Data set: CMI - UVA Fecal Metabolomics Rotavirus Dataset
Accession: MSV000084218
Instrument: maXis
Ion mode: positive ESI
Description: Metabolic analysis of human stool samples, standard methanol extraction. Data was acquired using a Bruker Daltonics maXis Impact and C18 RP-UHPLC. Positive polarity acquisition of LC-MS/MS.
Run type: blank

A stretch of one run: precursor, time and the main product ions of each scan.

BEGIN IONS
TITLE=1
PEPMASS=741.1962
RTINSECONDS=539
117.093 92
147.066 116
149.044 217
167.057 241
225.045 329
239.097 217
267.000 146
281.054 165
285.009 154
299.063 999
300.064 244
301.061 150
326.968 67
344.980 96
355.070 166
359.029 281
415.038 177
429.088 179
430.081 90
503.109 121
504.113 105
505.101 63
END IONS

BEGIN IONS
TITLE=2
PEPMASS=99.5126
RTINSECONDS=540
79.001 85
79.996 67
88.004 742
89.002 356
97.011 999
98.004 283
END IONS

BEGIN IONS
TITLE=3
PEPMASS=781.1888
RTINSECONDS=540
91.058 155
123.048 119
123.085 134
149.045 123
223.066 204
225.044 330
267.002 119
268.993 132
299.065 147
300.061 236
301.065 110
356.068 200
371.111 232
373.105 149
431.089 257
432.092 136
447.122 130
561.972 100
615.526 535
616.555 147
693.984 481
781.182 999
END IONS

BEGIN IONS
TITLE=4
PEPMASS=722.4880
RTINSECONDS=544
117.090 136
147.118 227
153.065 97
251.055 123
308.130 91
327.076 369
328.080 350
359.901 93
383.139 315
439.201 734
440.206 175
495.268 999
496.272 362
551.325 220
607.399 557
608.399 153
663.460 861
664.459 412
665.477 121
667.098 93
719.492 127
719.648 106
END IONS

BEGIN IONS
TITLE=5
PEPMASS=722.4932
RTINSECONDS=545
108.087 79
121.062 120
147.130 85
251.051 169
327.079 358
328.076 87
383.147 227
384.148 132
439.201 521
440.209 396
441.202 95
495.271 999
496.270 174
497.276 100
551.324 124
552.329 105
607.390 256
608.393 104
663.448 555
664.465 192
685.434 204
686.451 80
END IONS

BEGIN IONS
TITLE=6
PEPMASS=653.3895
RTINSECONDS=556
95.046 45
97.064 69
99.046 57
123.040 47
135.115 46
158.017 44
175.133 72
191.003 38
193.006 38
199.092 70
209.013 58
219.184 42
283.030 41
311.297 73
337.054 42
337.107 142
338.106 45
355.014 46
407.302 39
632.644 73
649.234 46
653.391 999
END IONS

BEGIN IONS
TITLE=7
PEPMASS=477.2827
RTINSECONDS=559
85.027 94
111.045 82
127.082 94
140.067 97
157.952 85
171.013 104
190.020 101
197.080 111
214.119 101
215.109 163
234.088 97
251.055 99
253.040 87
309.108 111
363.175 198
387.804 94
392.815 97
417.366 94
419.237 90
437.067 87
475.260 97
477.285 999
END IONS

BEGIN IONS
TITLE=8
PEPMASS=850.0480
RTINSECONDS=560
117.091 43
175.990 63
212.914 90
227.927 96
228.913 59
244.925 35
245.934 86
246.920 33
248.914 63
283.259 51
285.008 36
302.212 33
317.944 36
319.934 46
411.944 33
543.965 74
563.961 66
675.995 138
808.004 999
809.003 135
811.002 38
850.039 34
END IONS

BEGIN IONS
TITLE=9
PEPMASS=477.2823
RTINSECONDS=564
90.978 66
115.966 89
131.976 60
144.016 53
167.074 78
171.017 89
175.075 48
185.015 53
197.041 57
251.040 55
266.824 69
363.187 206
363.223 66
371.293 55
393.792 73
419.155 39
419.258 60
463.210 55
474.424 53
475.320 82
475.678 55
477.286 999
END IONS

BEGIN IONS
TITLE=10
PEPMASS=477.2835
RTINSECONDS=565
97.068 66
116.071 79
122.070 54
123.046 59
150.002 70
152.007 59
197.086 66
223.058 58
223.123 75
227.096 79
228.130 77
241.109 58
285.136 80
307.116 61
331.191 58
388.334 91
434.004 52
436.741 52
475.259 70
475.331 65
475.399 66
477.285 999
END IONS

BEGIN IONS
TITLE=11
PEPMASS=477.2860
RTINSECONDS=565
75.026 62
101.033 62
109.103 62
111.081 59
155.000 70
157.089 172
165.094 74
172.986 76
188.019 70
208.872 80
220.018 68
251.059 96
269.172 92
284.901 82
285.142 82
316.930 62
337.117 66
363.179 140
397.198 76
419.291 64
475.404 168
477.284 999
END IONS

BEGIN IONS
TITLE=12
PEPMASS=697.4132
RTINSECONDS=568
75.947 91
131.110 60
133.088 93
151.024 78
157.088 85
170.087 57
171.017 57
177.110 58
192.907 58
199.058 96
199.099 98
207.110 60
214.982 63
227.090 68
251.092 58
266.999 57
295.313 68
357.143 65
359.157 101
414.430 60
422.386 60
697.409 999
END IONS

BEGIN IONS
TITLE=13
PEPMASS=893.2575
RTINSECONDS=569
149.045 233
167.057 291
223.067 244
225.040 398
239.096 149
267.000 238
281.055 310
283.027 177
285.009 391
286.010 166
299.062 999
301.060 158
341.007 191
344.986 198
355.075 496
356.079 219
359.023 237
371.099 398
372.104 151
373.103 240
429.088 221
445.118 160
END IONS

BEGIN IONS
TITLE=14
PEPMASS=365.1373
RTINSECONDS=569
86.062 856
105.002 673
117.071 734
119.961 510
123.048 571
135.121 856
147.116 632
149.133 714
158.977 775
164.931 408
170.998 551
185.081 448
197.079 530
199.858 632
208.037 408
235.130 999
235.167 469
265.142 632
293.133 571
346.916 551
362.884 816
363.224 428
END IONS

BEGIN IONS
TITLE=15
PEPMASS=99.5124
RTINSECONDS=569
78.033 106
88.002 531
97.009 999
98.006 340
END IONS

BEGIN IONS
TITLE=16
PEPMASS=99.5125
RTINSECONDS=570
88.004 999
97.009 937
98.010 98
END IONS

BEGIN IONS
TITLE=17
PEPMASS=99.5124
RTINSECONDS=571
83.998 83
88.006 243
89.001 123
97.009 999
98.002 200
END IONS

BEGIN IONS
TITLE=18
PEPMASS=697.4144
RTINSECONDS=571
113.132 76
115.075 55
117.959 83
121.103 49
140.040 49
165.919 54
193.017 92
207.016 58
213.114 52
222.090 66
225.039 54
247.241 55
269.133 51
279.125 66
295.120 69
299.933 51
300.296 48
343.917 49
369.148 55
577.518 55
669.949 51
697.416 999
END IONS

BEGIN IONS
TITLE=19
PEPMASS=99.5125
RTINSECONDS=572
88.004 591
89.001 54
93.002 100
94.003 91
96.972 111
97.010 999
98.010 294
END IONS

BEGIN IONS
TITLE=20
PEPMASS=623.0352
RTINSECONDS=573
164.957 265
186.958 340
205.960 252
207.923 296
223.934 367
225.926 336
227.927 513
228.911 583
229.924 521
244.930 407
245.937 769
248.001 256
264.268 999
268.933 252
289.947 402
309.973 415
329.961 270
331.957 402
393.980 473
475.996 442
540.009 460
623.027 702
END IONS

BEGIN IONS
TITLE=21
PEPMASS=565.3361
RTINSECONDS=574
80.022 29
99.040 29
115.036 27
177.110 29
199.045 28
258.846 29
281.269 37
281.296 67
282.282 193
283.279 29
299.308 110
309.326 46
310.312 106
311.307 29
327.292 28
345.155 28
362.827 27
405.245 27
421.719 34
478.706 33
493.248 27
565.336 999
END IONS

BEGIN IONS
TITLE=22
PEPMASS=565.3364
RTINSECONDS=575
98.068 33
119.083 32
165.059 37
171.031 51
175.110 30
198.079 38
207.093 29
252.103 55
280.263 51
282.278 140
283.288 55
290.960 35
293.136 39
299.224 29
299.248 29
299.307 78
310.313 156
327.337 41
337.113 39
563.320 39
563.569 42
565.337 999
END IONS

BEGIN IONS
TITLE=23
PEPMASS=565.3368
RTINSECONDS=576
111.082 43
113.099 41
115.077 40
139.043 48
155.032 37
185.056 45
189.129 37
214.930 50
216.064 48
225.042 39
280.257 48
282.279 110
283.285 51
307.310 59
309.328 72
310.312 213
320.142 36
327.338 62
328.332 36
454.216 50
563.387 52
565.336 999
END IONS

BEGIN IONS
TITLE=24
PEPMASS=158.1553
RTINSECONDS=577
78.020 91
99.082 104
115.963 36
116.972 98
117.950 130
121.957 107
126.970 211
127.954 130
135.964 62
158.155 999
END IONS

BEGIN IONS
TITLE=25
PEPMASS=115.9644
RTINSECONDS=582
92.949 149
98.958 94
102.950 118
115.965 999
END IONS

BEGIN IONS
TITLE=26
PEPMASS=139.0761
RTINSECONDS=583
79.055 44
84.080 70
85.029 53
96.089 102
115.968 59
116.961 66
122.066 112
123.905 34
124.899 80
125.062 61
135.967 80
139.077 999
END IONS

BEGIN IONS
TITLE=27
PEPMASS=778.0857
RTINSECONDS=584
81.034 127
97.065 145
99.082 155
107.084 133
186.127 220
236.954 152
247.829 145
271.113 145
289.946 148
299.072 170
370.909 136
379.252 176
380.242 136
449.852 130
467.305 223
468.325 155
496.329 179
505.329 142
693.988 999
694.996 365
726.163 145
736.018 145
END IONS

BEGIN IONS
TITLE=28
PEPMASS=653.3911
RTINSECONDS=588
107.074 33
123.080 39
132.103 35
137.132 33
252.272 101
264.269 670
265.275 228
271.118 30
278.222 39
282.276 125
283.263 32
292.227 31
333.890 30
337.105 155
338.108 87
614.625 43
615.630 47
616.652 60
632.631 135
633.640 107
651.650 50
653.386 999
END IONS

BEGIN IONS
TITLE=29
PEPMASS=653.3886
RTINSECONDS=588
81.071 48
99.078 44
119.959 41
121.068 38
137.098 44
140.042 48
173.065 37
175.134 45
181.053 37
212.216 38
252.267 88
264.270 757
265.276 115
282.279 64
283.287 41
337.107 84
338.112 55
614.632 71
615.627 52
632.636 183
633.637 65
653.388 999
END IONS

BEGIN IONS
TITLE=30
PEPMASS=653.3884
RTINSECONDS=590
153.053 30
252.267 88
264.271 999
265.268 156
282.283 126
337.104 142
338.107 56
438.306 34
524.129 30
604.421 31
614.627 52
615.622 89
632.639 348
633.631 190
634.644 69
650.437 36
650.644 40
653.386 791
END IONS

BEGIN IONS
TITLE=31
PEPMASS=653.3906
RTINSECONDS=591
264.270 999
265.275 230
282.280 58
337.102 80
338.109 45
632.640 380
633.639 159
634.650 42
653.389 652
END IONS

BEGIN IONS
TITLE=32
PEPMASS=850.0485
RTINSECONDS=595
164.959 69
185.946 69
191.899 72
212.919 78
227.925 57
236.967 104
245.937 229
246.920 72
248.914 87
299.929 87
339.938 87
341.166 58
359.943 97
431.956 69
543.978 60
573.966 71
635.995 58
655.981 89
675.976 163
807.998 999
809.005 110
850.041 181
END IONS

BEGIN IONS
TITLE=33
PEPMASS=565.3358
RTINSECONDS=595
85.104 50
95.051 40
111.077 45
137.135 60
140.044 39
158.998 40
199.059 41
243.084 47
247.253 46
249.197 44
253.148 49
265.255 84
282.242 42
282.284 211
283.279 48
285.139 39
299.300 42
300.311 49
310.312 157
311.291 68
312.297 41
565.337 999
END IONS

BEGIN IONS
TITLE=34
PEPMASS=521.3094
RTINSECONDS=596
83.092 37
85.060 34
95.088 59
122.012 38
123.008 31
132.104 64
149.047 31
167.057 36
186.947 30
188.073 37
223.066 155
223.102 39
225.041 83
239.096 50
263.886 37
281.057 37
281.810 32
291.161 40
299.065 139
301.056 51
344.975 48
521.313 999
END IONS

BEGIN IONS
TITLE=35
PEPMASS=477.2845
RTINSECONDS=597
97.064 39
120.096 35
122.045 34
122.995 35
129.069 39
139.081 66
140.078 33
183.067 42
191.068 32
191.875 40
193.084 33
203.109 42
233.037 32
257.102 31
277.856 34
281.016 31
337.115 53
338.123 38
363.168 114
364.175 40
475.425 60
477.281 999
END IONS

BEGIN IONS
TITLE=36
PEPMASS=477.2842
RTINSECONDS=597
93.032 75
95.057 101
112.954 82
118.075 77
123.044 180
123.080 80
134.071 65
162.907 70
237.149 59
243.181 87
251.127 61
276.108 63
277.101 75
280.906 68
299.054 77
362.828 84
363.173 115
364.170 63
365.168 59
394.122 77
474.361 115
477.280 999
END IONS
